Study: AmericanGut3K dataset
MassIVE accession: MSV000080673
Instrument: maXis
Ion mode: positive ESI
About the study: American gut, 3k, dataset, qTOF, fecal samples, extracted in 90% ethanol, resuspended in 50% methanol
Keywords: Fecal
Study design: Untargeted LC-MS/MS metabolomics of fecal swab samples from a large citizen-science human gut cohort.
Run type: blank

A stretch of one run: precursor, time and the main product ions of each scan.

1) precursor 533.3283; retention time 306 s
strong (>30%): 533.3254
medium (5-30%): 183.0632 195.0296 221.0225 229.0050 287.0258 289.9776 403.0885 447.8741 483.3847 486.0299 490.9714 507.0471

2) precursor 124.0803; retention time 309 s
strong (>30%): 84.9605 102.9441

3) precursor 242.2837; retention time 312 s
strong (>30%): 242.2816
medium (5-30%): 95.0874 153.0483 185.0516 198.1028 216.1004 218.1256
weak (<5%): 220.9818

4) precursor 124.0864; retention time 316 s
strong (>30%): 124.0863
medium (5-30%): 123.0974 124.0395 124.0652

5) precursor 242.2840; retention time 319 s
strong (>30%): 97.0402 97.1013 98.9916 160.0790 174.9765 183.1318 192.0532 225.8871

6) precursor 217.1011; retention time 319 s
strong (>30%): 217.1028
medium (5-30%): 116.9808 129.1260 133.9261 136.9269 162.0301 169.9549 194.9857

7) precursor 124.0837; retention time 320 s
strong (>30%): 124.0880
medium (5-30%): 123.0555 123.0883 124.0407 124.0631

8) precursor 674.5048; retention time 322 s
strong (>30%): 83.0490 117.0931 125.0346 131.9726 224.0690 279.9970 329.1985 349.2592 371.1631 413.7908 424.1572 481.2419 481.3499 517.9751 529.9323 573.1807 625.0001 627.0400 632.0580 635.8476 657.4897 674.5110
medium (5-30%): 314.9676 409.0053 519.1552

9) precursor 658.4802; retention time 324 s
strong (>30%): 117.0912 175.1328
medium (5-30%): 101.0977 115.0778 118.0975 119.0911 131.0676 135.1051 165.0106 176.1387 177.1261 231.1559 233.1731 288.1238 291.2137 380.8456 521.1497 567.7915 570.0358 583.0367
weak (<5%): 133.9702 175.1861 209.1348 367.2683 425.2781 460.1023 465.3357 491.1003 493.1584 555.0499 571.3559 594.9761 595.0236 596.9806 615.9994 619.0132

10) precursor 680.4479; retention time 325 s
strong (>30%): 100.9464 209.1293 229.0608 241.2168 342.0275 353.1702 461.9970 535.2102 567.0047 613.0357 624.0372 639.0171 675.4410 677.4530 678.4427

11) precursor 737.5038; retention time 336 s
strong (>30%): 737.5042
medium (5-30%): 184.0747 315.0015 408.0080 451.9783 582.1110 615.3152 692.0733 701.3864 731.4805
weak (<5%): 181.0936 381.4664 476.0213 622.0099 687.9680 700.9187 735.4650 735.5613

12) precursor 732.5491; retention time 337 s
strong (>30%): 117.0917 131.0678 175.1326 184.0729 188.8491 233.1831 291.2128 466.3471 715.5150 725.9005 730.2278 732.5515
medium (5-30%): 176.1303 300.9885 381.2446 407.2996 416.9612 427.3174 443.9297 483.0048 494.0550 515.7369 524.1268 561.9853 576.9894 644.8429 649.0035 683.7722 688.0204 717.5242

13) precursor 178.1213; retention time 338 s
strong (>30%): 178.1191
medium (5-30%): 74.9317 119.0494 120.0484 138.1125 172.9892

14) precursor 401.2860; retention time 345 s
strong (>30%): 401.2864
medium (5-30%): 125.0209 131.9704 195.0293 325.9823 372.8527 377.0030 377.9858
weak (<5%): 113.9637 115.9641 127.0357 217.8965 270.9107 298.1882 310.9913 312.1943 343.1303 356.9911 367.0060 377.1794 399.2281 399.2719 399.2964

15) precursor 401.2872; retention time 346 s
strong (>30%): 401.2838
medium (5-30%): 113.8459 115.9708 133.9678 243.9367 245.9858 311.1950 347.0008 356.9964 360.0032 366.8495 375.9728 381.0314 399.2000 399.2747
weak (<5%): 285.9488 316.1842 321.2390 323.2647 342.2585 390.1973

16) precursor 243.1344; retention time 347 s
strong (>30%): 85.1015 202.9652 220.9923 236.0539

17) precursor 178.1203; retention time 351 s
strong (>30%): 119.0483 178.1216
medium (5-30%): 74.9293 155.9782
weak (<5%): 118.0846 135.9240

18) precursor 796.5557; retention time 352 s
strong (>30%): 796.5466
medium (5-30%): 180.0367 223.0439 230.9250 313.1927 333.1435 346.9941 385.1847 399.2152 540.8446 580.7396 583.0212 621.3968 637.0810 637.1412 679.2518 731.0852 773.9888 793.5822 794.5414 794.8274

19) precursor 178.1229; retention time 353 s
strong (>30%): 178.1200
medium (5-30%): 91.0550 119.0480 120.0517 137.0993 159.0091
weak (<5%): 146.9594 149.0766 160.0719

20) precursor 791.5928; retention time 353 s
strong (>30%): 117.0918 364.0964 791.5991
medium (5-30%): 115.0745 126.0583 126.9517 131.0695 174.9975 175.1326 194.9798 200.8874 225.1111 233.1668 250.9128 292.2074 317.1551 365.2597 383.2327 407.3094 421.7770 422.9730 447.0678 483.1090 487.3206 494.9546 550.2618 602.0779 647.0124 729.8837 750.9736 772.2230 788.6016

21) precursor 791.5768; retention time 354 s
strong (>30%): 115.0738 117.0876 118.0958 183.0337 233.1757 234.0957 278.0031 367.2733 406.1413 407.2979 467.3327 489.3112 504.7537 527.0312 676.9824 711.0263 724.9166 729.9349 765.9519 772.9017 773.5641 780.5933 786.0474 791.5832

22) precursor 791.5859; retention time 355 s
strong (>30%): 168.0132 170.9761 175.1314 180.9619 200.0202 212.0034 233.1655 291.2134 296.8736 305.1199 377.0327 429.2798 447.0143 471.1390 566.1626 653.9507 729.8954 748.0276 755.0862 765.0187 769.0429 773.5679 789.3046 789.3931 791.5817

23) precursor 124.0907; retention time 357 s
strong (>30%): 124.0881
medium (5-30%): 123.0549
weak (<5%): 124.0411

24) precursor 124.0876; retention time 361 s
strong (>30%): 124.0856
medium (5-30%): 123.0896 124.0400

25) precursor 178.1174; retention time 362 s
strong (>30%): 178.1205
medium (5-30%): 91.0543 119.0476 120.0524
weak (<5%): 152.0144

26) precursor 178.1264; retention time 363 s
strong (>30%): 178.1225
medium (5-30%): 119.0487 159.8714
weak (<5%): 91.0545 159.7962 167.9445 169.8741

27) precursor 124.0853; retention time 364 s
strong (>30%): 124.0858
medium (5-30%): 90.9496

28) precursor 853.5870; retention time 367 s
strong (>30%): 853.5869
medium (5-30%): 850.6213
weak (<5%): 98.9202 129.1031 160.9808 219.0993 302.0448 345.1460 349.3363 375.1708 386.9455 412.8034 416.3582 442.2265 595.1454 633.3051 677.7443 682.8973 689.0212 707.8958 775.8684 788.6609 799.5627 805.0298 811.0552 813.0824 830.1006 849.6455 851.1123 851.3788 851.5438 851.6478

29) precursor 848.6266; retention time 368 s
strong (>30%): 175.1276 848.6351
medium (5-30%): 117.0899 309.2294 340.8491 372.9371 375.1450 407.3071 453.2440 465.3360 548.3630 565.8102 656.1484 700.8617 713.0408 743.0451 765.8984 822.9597 824.0607

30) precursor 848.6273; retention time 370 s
strong (>30%): 117.0901 848.6370
medium (5-30%): 175.1282 190.0223 210.8973 255.1518 341.8076 398.7995 477.0910 545.3336 583.8608 615.0878 669.0721 724.0455 733.3801 760.9436 803.9312 826.1793 846.5847

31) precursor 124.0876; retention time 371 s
strong (>30%): 124.0865
weak (<5%): 83.0600

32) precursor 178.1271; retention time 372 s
strong (>30%): 119.0494 178.1232
medium (5-30%): 119.0290 167.0261
weak (<5%): 115.9995

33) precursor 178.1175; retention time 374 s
strong (>30%): 119.0504
medium (5-30%): 91.0555 111.0566

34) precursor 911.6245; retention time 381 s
strong (>30%): 911.6334
medium (5-30%): 107.0513 134.0086 256.9651 291.1821 305.8530 367.1531 429.2162 471.7594 476.9371 477.2928 494.8437 500.9625 506.9650 519.3073
weak (<5%): 300.7991 447.2877 827.0034 908.6767 908.9496

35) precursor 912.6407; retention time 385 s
strong (>30%): 379.3570 434.3132
medium (5-30%): 114.9606 132.0635 195.0814 461.2780 547.1990 571.3186 578.9618 580.8652 733.3207 827.2346 853.0278 863.0128 875.1812 909.4502 910.6175

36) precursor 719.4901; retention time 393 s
strong (>30%): 719.4923
medium (5-30%): 175.1290 204.9077 215.1315 220.0206 247.1630 247.9975 251.8233 270.0242 272.0368 325.0055 325.2768 340.9021 343.1037 375.9798 437.1886 438.7315 485.0028 519.0836 550.9047 612.2465 678.8665 689.8052 695.4995 716.5332 717.3869
weak (<5%): 576.8163 716.9840

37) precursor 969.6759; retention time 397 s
strong (>30%): 969.6712
medium (5-30%): 228.8791 369.2388 433.9231
weak (<5%): 158.0972 329.1909 487.2572 500.9116 566.9501 613.0481 650.8301 653.0338 673.0075 766.2715 808.9539 949.6848 966.6997 967.6897

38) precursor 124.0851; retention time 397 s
strong (>30%): 124.0862
weak (<5%): 107.0621

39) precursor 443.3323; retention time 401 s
strong (>30%): 443.3333
medium (5-30%): 80.9473 102.0746 121.1041 140.9544 164.9300 185.0558 239.0709 313.0624 366.9016 380.8421 399.1465 399.2211 427.1920 441.2469

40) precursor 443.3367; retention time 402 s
strong (>30%): 443.3314
medium (5-30%): 175.1265 285.2215 441.2358 441.3112
weak (<5%): 96.9224 117.0870 137.0513 140.0664 269.1046 297.6890 344.1471 416.8576 439.8103
